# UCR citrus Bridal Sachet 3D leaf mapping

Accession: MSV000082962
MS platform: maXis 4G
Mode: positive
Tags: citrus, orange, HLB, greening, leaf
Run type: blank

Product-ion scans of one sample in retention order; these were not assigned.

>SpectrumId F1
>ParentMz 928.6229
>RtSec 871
idx | Product m/z | intensity
1 | 87.041 | 95
2 | 89.055 | 118
3 | 133.083 | 76
4 | 147.080 | 106
5 | 175.091 | 61
6 | 221.133 | 62
7 | 226.949 | 64
8 | 233.191 | 218
9 | 277.072 | 78
10 | 277.215 | 123
11 | 311.291 | 84
12 | 411.003 | 64
13 | 479.240 | 62
14 | 757.479 | 225
15 | 789.072 | 61
16 | 801.505 | 79
17 | 911.590 | 181
18 | 928.619 | 1000

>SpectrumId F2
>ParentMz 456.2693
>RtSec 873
idx | Product m/z | intensity
1 | 89.059 | 77
2 | 121.069 | 42
3 | 184.889 | 37
4 | 188.104 | 34
5 | 232.127 | 58
6 | 233.191 | 32
7 | 271.142 | 31
8 | 304.197 | 40
9 | 306.155 | 32
10 | 389.217 | 89
11 | 389.719 | 77
12 | 407.196 | 44
13 | 421.721 | 29
14 | 445.276 | 98
15 | 446.288 | 37
16 | 453.220 | 34
17 | 453.785 | 77
18 | 456.269 | 1000

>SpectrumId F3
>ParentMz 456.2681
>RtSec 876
idx | Product m/z | intensity
1 | 89.068 | 47
2 | 90.973 | 48
3 | 127.035 | 55
4 | 133.079 | 66
5 | 188.098 | 88
6 | 226.116 | 83
7 | 233.180 | 50
8 | 254.134 | 48
9 | 277.210 | 81
10 | 284.150 | 57
11 | 375.196 | 62
12 | 388.837 | 55
13 | 389.213 | 144
14 | 389.735 | 61
15 | 445.279 | 128
16 | 451.235 | 61
17 | 454.282 | 92
18 | 456.270 | 1000

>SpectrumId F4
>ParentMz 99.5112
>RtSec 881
idx | Product m/z | intensity
1 | 88.004 | 299
2 | 97.008 | 1000
3 | 98.007 | 166

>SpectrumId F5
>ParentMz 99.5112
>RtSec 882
idx | Product m/z | intensity
1 | 78.998 | 34
2 | 79.995 | 34
3 | 83.996 | 43
4 | 88.003 | 351
5 | 88.089 | 53
6 | 97.008 | 1000
7 | 98.007 | 264

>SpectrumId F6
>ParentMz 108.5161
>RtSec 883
idx | Product m/z | intensity
1 | 86.007 | 177
2 | 87.004 | 1000
3 | 88.004 | 113
4 | 88.996 | 147
5 | 91.941 | 93
6 | 96.007 | 882
7 | 98.016 | 279
8 | 99.945 | 172
9 | 102.953 | 177

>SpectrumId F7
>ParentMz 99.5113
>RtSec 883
idx | Product m/z | intensity
1 | 77.922 | 51
2 | 77.998 | 59
3 | 84.003 | 75
4 | 87.004 | 154
5 | 88.005 | 352
6 | 89.001 | 213
7 | 96.006 | 326
8 | 97.009 | 1000
9 | 97.031 | 72
10 | 97.124 | 31
11 | 98.004 | 406

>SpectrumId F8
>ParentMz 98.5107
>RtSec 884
idx | Product m/z | intensity
1 | 78.001 | 65
2 | 78.998 | 126
3 | 82.995 | 54
4 | 86.004 | 52
5 | 86.972 | 40
6 | 87.003 | 772
7 | 88.005 | 95
8 | 96.008 | 1000
9 | 96.031 | 45
10 | 97.008 | 375

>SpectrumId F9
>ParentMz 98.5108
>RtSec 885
idx | Product m/z | intensity
1 | 77.999 | 45
2 | 87.003 | 1000
3 | 88.005 | 62
4 | 90.948 | 58
5 | 95.015 | 40
6 | 96.008 | 687
7 | 97.009 | 112

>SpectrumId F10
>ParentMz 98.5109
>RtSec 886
idx | Product m/z | intensity
1 | 77.997 | 48
2 | 87.004 | 789
3 | 90.011 | 31
4 | 96.008 | 1000
5 | 97.008 | 141

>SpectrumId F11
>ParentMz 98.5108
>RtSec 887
idx | Product m/z | intensity
1 | 77.998 | 98
2 | 86.002 | 35
3 | 87.003 | 554
4 | 88.003 | 119
5 | 95.013 | 31
6 | 96.008 | 1000
7 | 97.008 | 145

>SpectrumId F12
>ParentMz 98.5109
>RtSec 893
idx | Product m/z | intensity
1 | 77.999 | 111
2 | 86.007 | 41
3 | 87.004 | 1000
4 | 90.947 | 80
5 | 95.013 | 46
6 | 96.008 | 961
7 | 97.007 | 42

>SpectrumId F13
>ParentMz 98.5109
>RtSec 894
idx | Product m/z | intensity
1 | 77.999 | 83
2 | 87.003 | 842
3 | 90.945 | 43
4 | 95.010 | 34
5 | 96.008 | 1000
6 | 97.009 | 40

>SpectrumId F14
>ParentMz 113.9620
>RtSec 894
idx | Product m/z | intensity
1 | 90.946 | 1000
2 | 100.942 | 124
3 | 108.958 | 226
4 | 113.961 | 851

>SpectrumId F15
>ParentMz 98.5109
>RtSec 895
idx | Product m/z | intensity
1 | 77.998 | 74
2 | 87.003 | 1000
3 | 90.948 | 31
4 | 96.008 | 569
5 | 97.009 | 44

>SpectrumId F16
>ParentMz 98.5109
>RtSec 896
idx | Product m/z | intensity
1 | 87.003 | 954
2 | 95.011 | 47
3 | 96.008 | 1000
4 | 97.011 | 60

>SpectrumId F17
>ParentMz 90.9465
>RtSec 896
idx | Product m/z | intensity
1 | 87.003 | 1000
2 | 87.999 | 132
3 | 88.022 | 136
4 | 88.084 | 102
5 | 89.001 | 176
6 | 90.948 | 247

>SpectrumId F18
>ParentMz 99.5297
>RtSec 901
idx | Product m/z | intensity
1 | 79.017 | 65
2 | 87.003 | 1000
3 | 90.945 | 81
4 | 96.009 | 376
